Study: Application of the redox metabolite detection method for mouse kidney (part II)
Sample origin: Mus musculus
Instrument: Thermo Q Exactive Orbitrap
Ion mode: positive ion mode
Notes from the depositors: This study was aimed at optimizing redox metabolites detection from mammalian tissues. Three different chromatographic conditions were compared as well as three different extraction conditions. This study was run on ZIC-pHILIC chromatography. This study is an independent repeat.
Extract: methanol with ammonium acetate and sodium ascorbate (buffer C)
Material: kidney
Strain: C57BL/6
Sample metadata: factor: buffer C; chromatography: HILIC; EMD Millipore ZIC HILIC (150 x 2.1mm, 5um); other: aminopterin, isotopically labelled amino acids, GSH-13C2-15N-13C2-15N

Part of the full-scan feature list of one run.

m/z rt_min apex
139.112 3.30 1.2e5
86.060 3.30 1.2e5
76.039 3.30 1.2e5
117.102 3.30 1.1e5
169.122 3.30 1.0e5
449.366 3.30 9.2e4
176.037 3.33 8.4e5
178.123 3.33 2.8e5
428.189 3.33 2.7e5
154.097 3.33 2.0e5
192.086 3.35 3.7e5
233.149 3.35 2.7e5
263.102 3.35 2.5e5
256.081 3.35 2.0e5
204.123 3.35 1.7e5
252.109 3.35 1.6e5
251.185 3.35 1.6e5
281.149 3.35 1.5e5
340.394 3.35 1.4e5
269.149 3.35 1.0e5
171.101 3.35 9.8e4
126.091 3.35 9.8e4
444.163 3.35 9.7e4
188.092 3.37 1.1e6
161.092 3.37 6.6e5
451.265 3.37 3.9e5
220.137 3.37 2.1e5
251.090 3.37 1.6e5
899.788 3.37 1.5e5
610.184 3.37 1.4e5
177.106 3.37 1.0e5
346.222 3.37 8.8e4
233.092 3.40 9.7e5
278.149 3.40 7.8e5
847.757 3.40 1.4e5
160.043 3.40 1.4e5
440.089 3.40 1.3e5
326.207 3.40 1.3e5
325.143 3.40 9.3e4
278.123 3.42 1.1e5
